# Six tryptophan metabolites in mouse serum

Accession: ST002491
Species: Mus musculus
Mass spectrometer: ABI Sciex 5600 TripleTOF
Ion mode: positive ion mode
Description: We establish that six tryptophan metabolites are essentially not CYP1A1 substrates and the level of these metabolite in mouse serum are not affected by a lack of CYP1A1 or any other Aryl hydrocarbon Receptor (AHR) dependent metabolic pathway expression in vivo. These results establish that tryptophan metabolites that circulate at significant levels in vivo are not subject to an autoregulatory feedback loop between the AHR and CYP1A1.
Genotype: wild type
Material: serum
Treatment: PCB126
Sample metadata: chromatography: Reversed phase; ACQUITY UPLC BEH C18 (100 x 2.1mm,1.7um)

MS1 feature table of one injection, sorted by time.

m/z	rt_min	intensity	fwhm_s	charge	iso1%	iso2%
257.2483	4.56	3.9e2	45	-	-	-
345.1865	4.56	3.4e2	29	-	-	-
418.2492	4.56	2.6e2	38	-	-	-
611.3972	4.56	2.5e2	7	-	-	-
496.3421	4.56	2.5e2	24	-	-	-
279.1803	4.56	2.3e2	69	-	-	-
128.9705	4.56	2.1e2	19	-	-	-
348.0716	4.56	2.1e2	12	-	-	-
98.9836	4.56	1.9e2	33	-	-	-
300.1518	4.56	1.9e2	21	-	-	-
385.2217	4.56	1.7e2	45	-	-	-
139.9629	4.56	1.7e2	119	-	-	-
114.0908	4.60	4.5e2	17	-	-	-
137.0594	4.63	1.1e3	12	-	-	-
155.0699	4.63	1.0e3	14	-	-	-
299.0453	4.63	9.5e2	7	-	-	-
319.1377	4.63	8.6e2	14	-	-	-
285.0305	4.67	7.3e2	14	-	-	-
140.0678	4.67	7.1e2	45	-	-	-
235.0553	4.67	2.9e2	12	-	-	-
536.1411	4.67	1.6e2	14	-	-	-
182.9849	4.67	1.3e2	74	-	-	-
124.0864	4.67	1.1e2	31	-	-	-
443.2597	4.67	9.8e1	24	-	-	-
182.0787	4.71	1.3e3	10	-	-	-
201.1104	4.71	3.6e2	14	-	-	-
539.3423	4.71	2.4e2	24	-	-	-
125.9852	4.71	2.3e2	21	-	-	-
446.2787	4.71	2.0e2	19	-	-	-
536.1509	4.71	1.9e2	24	-	-	-
655.4291	4.71	1.9e2	29	-	-	-
358.1993	4.71	1.7e2	14	-	-	-
481.3383	4.71	1.7e2	24	-	-	-
275.8907	4.71	1.3e2	24	-	-	-
185.1146	4.71	1.2e2	24	-	-	-
215.0173	4.71	1.0e2	19	-	-	-
365.2531	4.71	8.4e1	33	-	-	-
56.9417	4.71	8.3e1	29	-	-	-
297.1333	4.75	9.1e2	12	-	-	-
432.2666	4.75	5.0e2	17	-	-	-
